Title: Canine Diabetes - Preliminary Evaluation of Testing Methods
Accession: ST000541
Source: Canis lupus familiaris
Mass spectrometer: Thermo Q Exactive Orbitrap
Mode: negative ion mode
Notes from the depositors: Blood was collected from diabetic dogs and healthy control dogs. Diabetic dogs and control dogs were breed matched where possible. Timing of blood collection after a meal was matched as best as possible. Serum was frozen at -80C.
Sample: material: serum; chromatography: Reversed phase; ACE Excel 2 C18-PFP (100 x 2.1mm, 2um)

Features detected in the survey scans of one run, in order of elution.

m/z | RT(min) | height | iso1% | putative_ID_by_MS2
72.9925 | 0.15 | 5.0e5 | 3 |
100.0037 | 0.18 | 1.0e6 | 4 |
85.0039 | 0.19 | 9.1e5 | - |
116.9829 | 0.48 | 4.5e6 | 3 |
118.9986 | 0.48 | 5.7e5 | 4 | C3H3O5-
88.9876 | 0.49 | 4.3e7 | 2 |
91.0032 | 0.52 | 4.5e6 | - |
220.9394 | 0.56 | 1.1e6 | 7 |
306.9255 | 0.59 | 2.4e6 | 6 |
170.8332 | 0.59 | 1.3e6 | - |
262.9355 | 0.59 | 1.0e6 | 6 |
172.8306 | 0.59 | 9.0e5 | - |
168.8362 | 0.59 | 8.5e5 | - |
174.9560 | 0.60 | 4.9e6 | 3 |
218.9458 | 0.60 | 1.3e6 | 4 |
146.9612 | 0.60 | 8.1e5 | 2 |
172.9404 | 0.60 | 6.1e5 | 4 |
200.9652 | 0.62 | 6.6e6 | 5 |
110.9699 | 0.62 | 2.8e6 | 2 |
242.9433 | 0.62 | 1.3e6 | 5 |
310.9313 | 0.62 | 6.7e5 | - |
228.9599 | 0.62 | 5.8e5 | 6 |
240.9279 | 0.62 | 5.5e5 | - |
156.9754 | 0.63 | 3.2e6 | 3 |
312.9427 | 0.63 | 1.5e6 | 7 |
424.9200 | 0.63 | 9.6e5 | - |
290.9346 | 0.63 | 7.2e5 | - |
224.9628 | 0.63 | 7.2e5 | - |
446.9043 | 0.63 | 6.5e5 | - |
378.9182 | 0.63 | 5.0e5 | - |
316.9477 | 0.64 | 1.9e7 | 6 |
384.9353 | 0.64 | 1.2e7 | 7 |
452.9228 | 0.64 | 9.5e6 | 8 |
520.9101 | 0.64 | 6.4e6 | - |
588.8976 | 0.64 | 5.1e6 | - |
656.8852 | 0.64 | 3.1e6 | - |
314.9324 | 0.64 | 2.3e6 | - |
246.9448 | 0.64 | 2.3e6 | - |
450.9072 | 0.64 | 8.1e5 | - |
382.9198 | 0.64 | 8.1e5 | - |
112.9856 | 0.65 | 6.1e7 | 2 |
248.9604 | 0.65 | 2.3e7 | 5 |
180.9730 | 0.65 | 1.1e7 | 4 |
238.9317 | 0.66 | 9.3e6 | - |
306.9191 | 0.66 | 8.4e6 | - |
374.9066 | 0.66 | 4.0e6 | - |
170.9442 | 0.66 | 3.9e6 | - |
240.9286 | 0.66 | 2.9e6 | - |
308.9160 | 0.66 | 2.7e6 | - |
172.9412 | 0.66 | 1.4e6 | - |
102.9566 | 0.68 | 2.6e7 | 1 |
228.9027 | 0.68 | 4.7e6 | - |
178.9778 | 0.68 | 1.8e6 | - |
414.8048 | 0.68 | 8.6e5 | - |
412.8078 | 0.68 | 7.4e5 | - |
474.7605 | 0.68 | 6.6e5 | - |
416.8018 | 0.68 | 5.2e5 | - |
92.9276 | 0.69 | 4.4e7 | - |
94.9247 | 0.69 | 2.9e7 | - |
268.8008 | 0.69 | 1.7e7 | - |
278.8296 | 0.69 | 1.3e7 | - |
270.7979 | 0.69 | 1.1e7 | - |
266.8038 | 0.69 | 1.1e7 | - |
276.8325 | 0.69 | 1.0e7 | - |
210.8424 | 0.69 | 8.6e6 | - |
220.8710 | 0.69 | 7.3e6 | - |
218.8740 | 0.69 | 7.1e6 | - |
286.8614 | 0.69 | 6.9e6 | - |
288.8585 | 0.69 | 6.7e6 | - |
280.8266 | 0.69 | 6.6e6 | - |
208.8453 | 0.69 | 6.2e6 | - |
96.9218 | 0.69 | 4.9e6 | - |
326.7594 | 0.69 | 4.3e6 | - |
336.7883 | 0.69 | 4.1e6 | - |
212.8395 | 0.69 | 3.9e6 | - |
160.9154 | 0.69 | 3.8e6 | - |
272.7950 | 0.69 | 3.4e6 | - |
328.7565 | 0.69 | 3.2e6 | - |
346.8171 | 0.69 | 3.1e6 | - |
338.7852 | 0.69 | 2.7e6 | - |
334.7913 | 0.69 | 2.6e6 | - |
344.8200 | 0.69 | 2.5e6 | - |
162.9124 | 0.69 | 2.5e6 | - |
222.8680 | 0.69 | 2.2e6 | - |
290.8555 | 0.69 | 2.1e6 | - |
452.7059 | 0.69 | 2.0e6 | - |
454.7029 | 0.69 | 1.8e6 | - |
462.7349 | 0.69 | 1.7e6 | - |
404.7758 | 0.69 | 1.7e6 | - |
348.8141 | 0.69 | 1.6e6 | - |
394.7468 | 0.69 | 1.6e6 | - |
570.6198 | 0.69 | 1.5e6 | - |
330.7535 | 0.69 | 1.5e6 | - |
580.6491 | 0.69 | 1.4e6 | - |
560.5910 | 0.69 | 1.4e6 | - |
396.7440 | 0.69 | 1.3e6 | - |
282.8236 | 0.69 | 1.3e6 | - |
464.7317 | 0.69 | 1.2e6 | - |
294.8035 | 0.69 | 1.2e6 | - |
568.6229 | 0.69 | 1.2e6 | - |
406.7728 | 0.69 | 1.1e6 | - |
520.6932 | 0.69 | 1.1e6 | - |
402.7788 | 0.69 | 1.0e6 | - |
472.7632 | 0.69 | 9.8e5 | - |
340.7824 | 0.69 | 9.4e5 | - |
522.6905 | 0.69 | 9.3e5 | - |
460.7382 | 0.69 | 8.4e5 | - |
214.8364 | 0.69 | 7.8e5 | - |
590.6784 | 0.69 | 7.4e5 | - |
588.6806 | 0.69 | 6.9e5 | - |
530.7218 | 0.69 | 6.9e5 | - |
352.7623 | 0.69 | 6.5e5 | - |
532.7190 | 0.69 | 5.7e5 | - |
274.7920 | 0.69 | 5.6e5 | - |
470.7666 | 0.69 | 5.6e5 | - |
470.6769 | 0.69 | 5.1e5 | - |
284.7749 | 0.70 | 1.7e6 | - |
108.9018 | 0.70 | 1.4e6 | - |
286.7721 | 0.70 | 1.1e6 | - |
110.8989 | 0.70 | 1.1e6 | - |
282.7778 | 0.70 | 9.5e5 | - |
226.8161 | 0.70 | 5.6e5 | - |
179.0561 | 0.71 | 5.0e7 | - |
225.0614 | 0.71 | 2.4e7 | 8 |
154.0622 | 0.71 | 2.3e7 | - |
118.0510 | 0.71 | 1.6e7 | - |
89.0240 | 0.71 | 1.0e7 | - |
161.0455 | 0.71 | 8.4e6 | - |
119.0350 | 0.71 | 6.3e6 | - |
113.0243 | 0.71 | 5.6e6 | - |
143.0350 | 0.71 | 4.8e6 | - |
101.0242 | 0.71 | 4.6e6 | - | C4H5O3-
71.0131 | 0.71 | 2.2e6 | - |
104.0351 | 0.71 | 1.8e6 | - |
131.0351 | 0.71 | 1.8e6 | - |
149.0455 | 0.71 | 1.2e6 | - |
152.8836 | 0.72 | 1.5e7 | - |
150.8866 | 0.72 | 1.4e7 | - |
124.0074 | 0.72 | 1.3e7 | - | C2H7NO3S [M-H]-
203.0206 | 0.72 | 6.3e6 | 5 |
154.8807 | 0.72 | 4.7e6 | - |
324.7623 | 0.72 | 2.6e6 | - |
386.7152 | 0.72 | 2.2e6 | - |
384.7180 | 0.72 | 2.1e6 | - |
318.9372 | 0.72 | 1.5e6 | - |
320.9341 | 0.72 | 1.5e6 | - |
131.0462 | 0.72 | 1.3e6 | - |
138.8752 | 0.72 | 1.2e6 | - |
209.0812 | 0.72 | 1.1e6 | - |
136.8775 | 0.72 | 7.6e5 | - |
126.0031 | 0.72 | 5.9e5 | - |
148.0617 | 0.72 | 5.7e5 | - |
215.0328 | 0.73 | 7.3e8 | 7 |
145.0618 | 0.73 | 5.5e7 | 6 |
213.0175 | 0.73 | 1.4e7 | 6 |
177.0404 | 0.73 | 6.7e6 | - |
175.0248 | 0.73 | 3.9e6 | - |
181.9659 | 0.73 | 3.8e6 | - |
159.0298 | 0.73 | 3.5e6 | - |
178.0486 | 0.73 | 3.1e6 | - |
181.0385 | 0.73 | 2.8e6 | - |
325.1251 | 0.73 | 2.3e6 | 12 |
262.9755 | 0.73 | 2.2e6 | - |
281.0042 | 0.73 | 1.7e6 | - |
117.0194 | 0.73 | 1.6e6 | - | C4H5O4-
183.0356 | 0.73 | 1.2e6 | - |
183.9629 | 0.73 | 1.2e6 | - |
87.0082 | 0.73 | 1.2e6 | - |
127.0514 | 0.73 | 1.0e6 | - |
176.0329 | 0.73 | 9.8e5 | - |
115.0035 | 0.73 | 9.6e5 | - |
231.0268 | 0.73 | 8.0e5 | - |
229.0122 | 0.73 | 7.6e5 | - |
173.0094 | 0.73 | 6.7e5 | - |
271.0078 | 0.73 | 5.8e5 | - |
189.0038 | 0.73 | 5.3e5 | - |
168.8574 | 0.73 | 5.2e5 | - |
241.9212 | 0.73 | 4.9e5 | - |
223.0455 | 0.74 | 2.4e7 | 8 |
367.1049 | 0.74 | 2.4e7 | 13 |
80.9744 | 0.74 | 1.1e7 | - |
225.0990 | 0.74 | 1.1e7 | - |
366.1087 | 0.74 | 5.7e6 | - |
195.0509 | 0.74 | 5.5e6 | 6 |
82.9714 | 0.74 | 5.2e6 | - |
193.0352 | 0.74 | 4.6e6 | 3 |
221.0298 | 0.74 | 3.1e6 | - |
197.0223 | 0.74 | 2.8e6 | 8 |
129.0194 | 0.74 | 2.2e6 | 6 |
191.0199 | 0.74 | 2.0e6 | - |
103.0034 | 0.74 | 1.1e6 | - |
239.0411 | 0.74 | 5.3e5 | - |
219.0152 | 0.74 | 5.1e5 | - |
124.9914 | 0.75 | 1.7e7 | 2 |
258.9820 | 0.75 | 1.1e7 | 7 |
165.0404 | 0.75 | 4.6e6 | 6 |
80.9162 | 0.75 | 2.9e6 | - |
78.9182 | 0.75 | 2.9e6 | - |
241.0292 | 0.75 | 1.4e6 | - |
353.0895 | 0.75 | 1.0e6 | - |
411.0950 | 0.75 | 9.3e5 | - |
209.0303 | 0.75 | 7.2e5 | - |
195.9922 | 0.75 | 5.3e5 | - |
122.9759 | 0.75 | 5.2e5 | - |
323.0788 | 0.76 | 1.6e7 | 12 |
277.0368 | 0.76 | 1.3e7 | 9 |
146.0459 | 0.76 | 4.8e6 | 6 |
163.0248 | 0.76 | 4.4e6 | 6 |
322.0825 | 0.76 | 4.2e6 | - |
276.0405 | 0.76 | 3.2e6 | - |
295.0475 | 0.76 | 3.1e6 | - |
132.9951 | 0.76 | 3.0e6 | - |
269.0510 | 0.76 | 1.3e6 | 7 | C8H13O10-
292.0720 | 0.76 | 1.2e6 | - |
294.0515 | 0.76 | 8.7e5 | - |
257.0542 | 0.76 | 7.9e5 | - |
131.9986 | 0.76 | 7.3e5 | - |
154.8984 | 0.76 | 6.1e5 | - |
242.0512 | 0.76 | 6.1e5 | - |
138.9706 | 0.76 | 5.5e5 | - |
344.1020 | 0.76 | 5.5e5 | - |
177.0023 | 0.76 | 5.3e5 | - |
279.0526 | 0.77 | 1.5e7 | 9 |
164.0387 | 0.77 | 8.8e6 | - |
233.0108 | 0.77 | 3.8e6 | - |
278.0562 | 0.77 | 3.8e6 | - |
239.1147 | 0.77 | 2.2e6 | - |
200.0154 | 0.77 | 1.4e6 | - |
232.0146 | 0.77 | 9.5e5 | - |
315.0930 | 0.77 | 9.3e5 | - |
202.0122 | 0.77 | 5.3e5 | - |
135.0299 | 0.79 | 9.0e7 | 4 |
174.0883 | 0.79 | 2.6e7 | 7 |
210.0651 | 0.79 | 6.4e6 | 6 |
197.8079 | 0.79 | 4.2e6 | - |
131.0826 | 0.79 | 3.8e6 | 5 |
232.0468 | 0.79 | 3.8e6 | 7 |
192.9885 | 0.79 | 2.3e6 | - |
199.8050 | 0.79 | 2.0e6 | - |
160.8420 | 0.79 | 1.4e6 | - |
126.9052 | 0.79 | 1.3e6 | - |
75.0081 | 0.79 | 1.2e6 | - |
162.8391 | 0.79 | 1.2e6 | - |
199.9691 | 0.79 | 9.4e5 | - |
290.0058 | 0.79 | 7.5e5 | - |
179.0197 | 0.79 | 7.2e5 | - |
194.9855 | 0.79 | 6.5e5 | - |
307.1148 | 0.79 | 6.1e5 | - |
292.0028 | 0.79 | 5.4e5 | - |
195.8109 | 0.80 | 3.5e6 | - |
146.9467 | 0.80 | 1.9e6 | 3 |
225.0253 | 0.80 | 7.1e5 | - |
271.0671 | 0.80 | 6.9e5 | - |
247.0070 | 0.80 | 5.6e5 | - |
264.0835 | 0.80 | 5.3e5 | - |
157.0366 | 0.81 | 5.4e7 | 4 |
193.0133 | 0.81 | 7.7e6 | 4 |
152.0484 | 0.81 | 5.0e6 | 5 |
114.0308 | 0.81 | 1.0e6 | - |
158.0336 | 0.81 | 7.5e5 | - |
247.0317 | 0.81 | 7.2e5 | - |
152.0023 | 0.82 | 1.9e6 | - | C3H6NO4S-
162.0771 | 0.82 | 1.4e6 | 7 |
206.0668 | 0.82 | 8.5e5 | - |
178.9835 | 0.82 | 6.4e5 | - |
97.0040 | 0.82 | 5.2e5 | - |
199.0378 | 0.83 | 3.7e7 | 6 |
209.0665 | 0.83 | 1.9e7 | 8 |
200.9652 | 0.83 | 4.8e6 | 5 |
207.0509 | 0.83 | 3.6e6 | 7 | C7H11O7-
207.0147 | 0.83 | 1.3e6 | 8 | C6H7O8-
282.0828 | 0.83 | 9.2e5 | - |
297.0462 | 0.83 | 6.5e5 | - |
132.8679 | 0.83 | 6.3e5 | - |
174.0458 | 0.83 | 6.0e5 | - |
149.0455 | 0.84 | 5.1e6 | 5 |
180.0336 | 0.84 | 4.8e6 | 5 |
105.0191 | 0.84 | 3.6e6 | 4 | C3H5O4-
132.0303 | 0.84 | 2.5e6 | 4 | C4H6NO4-
110.9699 | 0.84 | 2.2e6 | - |
110.9756 | 0.84 | 1.4e6 | - |
72.9925 | 0.84 | 5.7e5 | - |
223.0238 | 0.86 | 1.9e6 | 5 |
187.0472 | 0.87 | 5.4e6 | 5 |
220.9394 | 0.87 | 1.9e6 | 6 |
277.0422 | 0.87 | 1.6e6 | 7 |
269.0539 | 0.87 | 9.9e5 | 9 | C8H13O10-
118.9986 | 0.88 | 1.1e6 | 3 | C3H3O5-
312.9425 | 0.88 | 5.3e5 | 8 |
130.0622 | 0.91 | 1.6e6 | - |
274.1044 | 0.91 | 1.1e6 | 10 |
88.0401 | 0.91 | 5.1e5 | - |
188.1040 | 0.92 | 7.1e5 | - |
103.0034 | 0.92 | 6.8e5 | - |
182.0458 | 0.94 | 5.3e5 | - |
206.1032 | 0.95 | 4.7e6 | 8 |
250.0930 | 0.95 | 3.6e6 | 10 |
340.0882 | 0.95 | 2.5e6 | 14 |
196.0745 | 0.95 | 2.0e6 | 7 |
146.0822 | 0.95 | 1.9e6 | 7 |
119.0350 | 0.96 | 8.7e6 | 4 | C4H7O4-
166.0178 | 0.96 | 3.5e6 | 4 |
173.0930 | 0.98 | 5.3e6 | 8 |
194.0491 | 0.98 | 8.1e5 | 8 |
196.0284 | 0.99 | 6.4e5 | 4 | C5H10NO5S-
264.8296 | 1.00 | 5.2e5 | 6 |
201.1356 | 1.01 | 5.1e5 | - |
133.0143 | 1.05 | 4.7e6 | 4 | C4H5O5-
144.0302 | 1.05 | 7.1e5 | 6 | C5H6NO4-
146.0459 | 1.08 | 1.0e6 | 5 |
124.9914 | 1.09 | 6.0e6 | 2 |
173.0566 | 1.09 | 9.9e5 | 8 | C6H9N2O4-
174.9560 | 1.11 | 1.1e6 | 4 |
220.9393 | 1.12 | 3.1e6 | 6 |
116.0717 | 1.12 | 1.1e6 | - |
160.8420 | 1.12 | 8.7e5 | - |
112.9855 | 1.13 | 1.8e7 | 2 |
119.0350 | 1.13 | 8.7e6 | 5 | C4H7O4-
162.8391 | 1.13 | 8.4e5 | 3 |
169.0617 | 1.17 | 9.4e5 | - |
116.0352 | 1.19 | 1.7e6 | - |
235.0391 | 1.19 | 4.9e5 | - |
146.9830 | 1.20 | 9.1e5 | 3 |
117.0193 | 1.20 | 5.7e5 | - |
201.0015 | 1.21 | 1.6e6 | 8 | C5H6NaO7-
129.0168 | 1.21 | 6.0e5 | - |
89.0238 | 1.22 | 4.0e8 | 3 |
88.9876 | 1.22 | 5.9e7 | - |
133.0142 | 1.22 | 1.6e7 | 5 | C4H5O5-
187.0417 | 1.22 | 9.0e6 | 6 |
201.0379 | 1.22 | 6.6e6 | 6 |
87.0085 | 1.22 | 3.9e6 | 3 |
146.0822 | 1.22 | 2.2e6 | - |
186.0454 | 1.22 | 2.2e6 | - |
157.0117 | 1.22 | 2.0e6 | 5 |
263.0082 | 1.22 | 1.3e6 | 8 |
177.0403 | 1.22 | 1.2e6 | - | C6H9O6-
149.0090 | 1.22 | 9.7e5 | - | C4H5O6-
179.0560 | 1.22 | 7.5e5 | - |
96.9692 | 1.22 | 5.8e5 | - |
224.0232 | 1.22 | 5.5e5 | - |
90.9920 | 1.22 | 5.2e5 | - |
307.0344 | 1.22 | 5.1e5 | 7 |
131.0462 | 1.23 | 8.9e5 | - |
278.1242 | 1.25 | 8.5e5 | - | C11H20NO7-
187.0723 | 1.30 | 5.2e6 | 7 | C7H11N2O4-
254.9815 | 1.30 | 4.8e6 | 7 | C6H7O9S-
133.0507 | 1.39 | 6.1e5 | 7 |
281.0544 | 1.39 | 5.9e5 | 12 |
148.0438 | 1.40 | 4.5e6 | 5 | C5H10NO2S-
216.0310 | 1.40 | 7.3e5 | 6 |
174.0407 | 1.43 | 6.0e5 | 7 |
243.0620 | 1.45 | 4.0e6 | 10 | Pseudouridine, C9H12N2O6 [M-H]-
333.0574 | 1.45 | 1.2e6 | 13 |
147.0299 | 1.54 | 2.7e6 | 6 | C5H7O5-
272.0887 | 1.59 | 1.5e7 | 11 |
318.0940 | 1.59 | 1.3e7 | 12 |
362.0840 | 1.59 | 7.7e6 | 14 |
308.0654 | 1.59 | 3.6e6 | 11 |
370.0555 | 1.59 | 2.3e6 | 13 |
174.9560 | 1.59 | 1.5e6 | 4 |
591.1900 | 1.59 | 8.8e5 | 24 |
346.0890 | 1.59 | 8.1e5 | 12 |
386.0816 | 1.59 | 7.5e5 | 15 |
391.0625 | 1.59 | 7.4e5 | 18 |
301.0678 | 1.59 | 6.4e5 | 15 |
133.0506 | 1.60 | 6.1e5 | 6 |
139.0512 | 1.60 | 5.0e5 | 7 | C6H7N2O2-
129.0194 | 1.63 | 2.2e6 | 6 | C5H5O4-
173.9865 | 1.63 | 2.2e6 | 5 |
116.0353 | 1.68 | 6.9e5 | 5 |
96.9598 | 1.72 | 6.6e6 | - |
160.0615 | 1.75 | 7.6e5 | 7 | C6H11NO4 [M-H]-
208.9373 | 1.75 | 7.6e5 | - |
83.0246 | 1.78 | 1.8e6 | 3 |
128.0354 | 1.81 | 2.4e7 | 6 |
167.0210 | 1.81 | 1.3e7 | 5 |
257.0163 | 1.81 | 2.3e6 | 8 |
264.9881 | 1.81 | 9.3e5 | 7 |
335.0493 | 1.81 | 6.8e5 | - |
196.0226 | 1.81 | 6.8e5 | 8 | C6H7NNaO5-
278.9981 | 1.82 | 5.1e5 | 8 |
130.0509 | 1.89 | 1.1e6 | 6 | C5H8NO3-
191.0197 | 1.90 | 4.5e6 | 7 |
153.0669 | 2.00 | 1.2e6 | 7 |
135.0313 | 2.01 | 6.2e6 | 5 | C5H3N4O-
139.0070 | 2.02 | 3.0e6 | - |
117.0193 | 2.02 | 1.1e6 | 4 | C4H5O4-
161.0091 | 2.02 | 5.4e5 | 6 | C5H5O6-
89.0237 | 2.05 | 9.7e5 | - |
103.0398 | 2.11 | 3.7e6 | 5 |
89.0237 | 2.13 | 9.5e5 | - |
302.0992 | 2.14 | 2.5e6 | 12 |
256.0938 | 2.14 | 1.4e6 | 10 |
346.0889 | 2.14 | 1.4e6 | 14 |
292.0705 | 2.14 | 5.6e5 | 12 |
130.0509 | 2.22 | 2.5e6 | 5 |
117.0193 | 2.29 | 8.6e6 | 4 | C4H5O4-
103.0398 | 2.33 | 3.4e7 | 5 | C4H7O3-
171.0274 | 2.33 | 1.2e6 | 6 | C5H8NaO5-
